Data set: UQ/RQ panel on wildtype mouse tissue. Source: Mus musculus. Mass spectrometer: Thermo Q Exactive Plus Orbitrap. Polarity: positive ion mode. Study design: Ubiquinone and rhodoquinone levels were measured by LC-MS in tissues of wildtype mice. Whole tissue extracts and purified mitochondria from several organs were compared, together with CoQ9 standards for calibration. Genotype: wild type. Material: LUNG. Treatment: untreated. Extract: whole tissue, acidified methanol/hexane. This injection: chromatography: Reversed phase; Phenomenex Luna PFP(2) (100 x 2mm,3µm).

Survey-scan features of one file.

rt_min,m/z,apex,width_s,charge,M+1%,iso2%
5.80,841.695,4.3e4,4,-,-,-
5.80,782.572,3.7e4,6,1,76,-
5.80,853.584,2.3e4,13,-,-,-
5.81,754.574,2.8e4,6,-,-,-
5.81,780.577,2.5e4,11,-,-,-
5.85,753.499,2.9e4,11,-,-,-
5.86,789.530,3.4e4,3,-,-,-
5.86,859.675,3.3e4,17,-,-,-
5.86,674.417,3.0e4,4,-,-,-
5.86,600.485,2.6e4,10,-,-,-
5.86,890.633,2.5e4,18,-,-,-
5.87,959.699,4.7e4,12,-,-,-
5.87,810.540,2.7e4,17,-,-,-
5.87,678.680,2.5e4,9,-,-,-
5.87,605.620,2.5e4,4,-,-,-
5.87,769.607,2.3e4,6,-,-,-
5.88,619.430,6.2e4,14,-,-,-
5.88,872.768,5.7e4,12,-,-,-
5.88,906.657,5.6e4,20,-,-,-
5.88,679.451,5.4e4,25,-,-,-
5.88,879.744,4.7e4,7,1,61,-
5.88,930.703,4.6e4,18,-,-,-
5.88,616.625,4.5e4,23,-,-,-
5.88,797.562,4.2e4,6,-,-,-
5.88,671.457,3.5e4,7,-,-,-
5.88,783.593,3.2e4,6,-,-,-
5.88,661.448,3.2e4,14,-,-,-
5.88,705.509,3.0e4,13,-,-,-
5.88,660.673,3.0e4,9,-,-,-
5.88,609.358,3.0e4,26,-,-,-
5.88,756.557,2.9e4,28,-,-,-
5.88,818.726,2.8e4,6,1,48,-
5.88,704.516,2.7e4,44,-,-,-
5.88,956.729,2.7e4,20,-,-,-
5.88,765.508,2.6e4,15,-,-,-
5.88,834.578,2.5e4,28,-,-,-
5.88,675.444,2.3e4,4,-,-,-
5.88,962.720,2.3e4,6,-,-,-
5.88,689.504,2.3e4,7,-,-,-
5.88,848.633,2.3e4,16,-,-,-
5.89,899.754,5.7e4,7,-,-,-
5.89,926.695,5.6e4,18,-,-,-
5.89,845.762,4.9e4,6,-,-,-
5.89,677.470,4.9e4,30,-,-,-
5.89,823.694,4.8e4,6,-,-,-
5.89,793.548,4.8e4,127,-,-,-
5.89,815.642,4.4e4,6,-,-,-
5.89,961.697,3.4e4,6,-,-,-
5.89,947.630,2.9e4,7,-,-,-
5.89,890.785,2.7e4,8,-,-,-
5.89,612.357,2.7e4,25,-,-,-
5.90,950.657,4.9e4,27,-,-,-
5.90,995.679,4.9e4,49,-,-,-
5.90,993.673,4.8e4,46,-,-,-
5.90,856.649,4.7e4,34,-,-,-
5.90,824.691,4.5e4,8,1,55,-
5.90,802.603,4.4e4,9,-,-,-
5.90,798.677,3.8e4,9,-,-,-
5.90,829.616,3.7e4,5,-,-,-
5.90,622.415,3.5e4,5,-,-,-
5.90,960.699,3.4e4,14,-,-,-
5.90,788.606,3.3e4,50,-,-,-
5.90,733.555,3.2e4,79,-,-,-
5.90,831.643,3.1e4,6,-,-,-
5.90,846.619,2.9e4,12,-,-,-
5.90,859.532,2.8e4,15,-,-,-
5.90,877.583,2.8e4,7,1,56,-
5.90,811.577,2.7e4,6,-,-,-
5.90,795.523,2.6e4,18,-,-,-
5.90,853.568,2.6e4,6,-,-,-
5.90,640.356,2.6e4,14,-,-,-
5.91,775.431,5.9e4,103,-,-,-
5.91,820.600,5.1e4,142,-,-,-
5.91,968.644,4.4e4,23,-,-,-
5.91,888.756,3.3e4,6,-,-,-
5.91,744.565,2.8e4,35,-,-,-
5.91,769.593,2.3e4,5,-,-,-
5.92,845.627,5.0e4,33,-,-,-
5.92,877.740,4.9e4,3,-,-,-
5.92,847.625,4.8e4,15,-,-,-
5.92,743.420,4.7e4,16,-,-,-
5.92,837.569,4.7e4,27,-,-,-
5.92,737.472,4.4e4,6,-,-,-
5.92,723.480,3.9e4,6,-,-,-
5.92,755.560,3.4e4,4,-,-,-
5.92,751.497,3.3e4,41,-,-,-
5.92,957.714,3.2e4,43,-,-,-
5.92,745.539,3.2e4,6,-,-,-
5.92,833.415,3.0e4,31,-,-,-
5.92,688.519,2.8e4,11,-,-,-
5.92,667.404,2.7e4,31,1,34,-
5.95,853.724,4.1e4,7,1,62,-
5.95,809.544,3.2e4,15,1,80,-
5.96,600.474,2.7e4,22,-,-,-
5.97,771.624,3.7e4,14,1,57,-
5.97,773.541,2.9e4,4,-,-,-
5.97,667.399,2.4e4,7,-,-,-
5.98,950.650,3.9e4,13,-,-,-
5.98,930.716,3.9e4,15,-,-,-
5.98,758.461,3.5e4,25,-,-,-
5.98,821.592,3.3e4,25,-,-,-
5.98,888.742,2.5e4,7,-,-,-
5.99,755.570,3.2e4,15,-,-,-
5.99,827.607,3.0e4,9,-,-,-
5.99,754.575,2.8e4,4,-,-,-
5.99,795.531,2.6e4,18,-,-,-
5.99,851.570,2.3e4,4,1,60,-
5.99,780.570,2.3e4,3,-,-,-
6.01,948.820,4.3e4,6,-,-,-
6.02,954.755,3.9e4,11,-,-,-
6.02,758.591,3.8e4,49,-,-,-
6.02,955.741,3.8e4,13,-,-,-
6.02,723.469,3.1e4,7,-,-,-
6.02,973.737,2.4e4,10,-,-,-
6.02,862.609,2.4e4,6,-,-,-
6.03,797.629,3.0e4,3,-,-,-
6.03,829.611,2.9e4,5,-,-,-
6.03,830.641,2.4e4,8,-,-,-
6.05,675.488,2.8e4,4,-,-,-
6.05,746.552,2.5e4,5,-,-,-
6.06,796.563,3.7e4,5,-,-,-
6.06,716.559,2.5e4,26,-,-,-
6.07,673.488,4.5e4,119,-,-,-
6.07,880.613,4.1e4,7,-,-,-
6.07,743.434,3.9e4,7,-,-,-
6.07,846.628,3.7e4,14,-,-,-
6.07,847.633,3.6e4,12,-,-,-
6.07,829.630,3.6e4,10,-,-,-
6.07,783.580,3.0e4,20,-,-,-
6.07,862.637,2.8e4,11,-,-,-
6.07,749.526,2.8e4,18,-,-,-
6.07,634.657,2.8e4,6,-,-,-
6.07,646.625,2.7e4,6,-,-,-
6.07,650.436,2.6e4,6,-,-,-
6.07,859.705,2.6e4,10,-,-,-
6.07,657.516,2.5e4,14,-,-,-
6.07,848.626,2.4e4,26,-,-,-
6.07,831.628,2.4e4,14,-,-,-
6.07,790.540,2.3e4,5,-,-,-
6.07,661.456,2.3e4,6,-,-,-
6.09,872.749,3.8e4,9,-,-,-
6.09,780.575,2.5e4,4,-,-,-
6.10,947.706,4.0e4,3,-,-,-
6.10,675.498,3.3e4,14,-,-,-
6.10,924.625,3.1e4,22,-,-,-
6.11,995.701,3.5e4,11,-,-,-
6.13,967.642,6.3e4,6,-,-,-
6.13,796.637,3.3e4,6,-,-,-
6.13,789.528,2.5e4,10,-,-,-
6.13,795.514,2.5e4,6,-,-,-
6.13,629.485,2.4e4,90,-,-,-
6.13,851.563,2.4e4,9,-,-,-
6.14,666.602,3.7e4,20,-,-,-
6.14,900.666,3.1e4,18,-,-,-
6.14,797.551,3.0e4,6,-,-,-
6.15,654.610,2.7e4,34,-,-,-
6.16,855.648,4.6e4,5,-,-,-
6.16,675.490,2.9e4,3,-,-,-
6.16,809.543,2.8e4,10,-,-,-
6.16,827.619,2.8e4,7,-,-,-
6.16,767.498,2.4e4,23,-,-,-
6.17,743.434,3.9e4,7,-,-,-
6.17,995.693,3.4e4,9,-,-,-
6.17,859.540,2.7e4,26,-,-,-
6.17,830.641,2.5e4,6,-,-,-
6.17,705.501,2.5e4,10,-,-,-
6.17,700.409,2.4e4,12,-,-,-
6.18,785.574,3.5e4,14,-,-,-
6.19,736.546,5.6e4,73,-,-,-
6.19,948.819,5.3e4,6,-,-,-
6.19,829.621,2.8e4,4,-,-,-
6.19,608.578,2.8e4,50,-,-,-
6.20,959.713,3.0e4,7,-,-,-
6.20,949.807,2.7e4,6,-,-,-
6.23,636.590,3.2e4,18,1,45,-
6.23,797.548,2.7e4,9,-,-,-
6.24,839.657,3.8e4,4,-,-,-
6.24,916.713,3.8e4,7,-,-,-
6.26,961.707,4.1e4,22,1,75,77
6.26,753.512,3.0e4,8,-,-,-
6.26,624.593,2.6e4,15,-,-,-
6.27,647.463,6.2e4,30,-,-,-
6.27,941.725,5.2e4,6,1,58,-
6.27,701.397,4.9e4,73,-,-,-
6.27,650.431,4.4e4,14,1,47,-
6.27,671.469,4.0e4,14,-,-,-
6.27,813.626,3.9e4,33,-,-,-
6.27,807.550,3.5e4,8,-,-,-
6.27,796.640,3.5e4,30,-,-,-
6.27,827.610,3.2e4,4,-,-,-
6.27,608.588,2.6e4,6,-,-,-
6.27,666.449,2.4e4,22,-,-,-
6.27,622.416,2.3e4,12,-,-,-
6.28,861.607,5.4e4,27,-,-,-
6.28,932.679,5.3e4,73,-,-,-
6.28,882.649,5.1e4,5,-,-,-
6.28,773.557,4.9e4,163,-,-,-
6.28,677.461,4.9e4,8,-,-,-
6.28,905.614,4.7e4,7,-,-,-
6.28,864.615,4.5e4,109,-,-,-
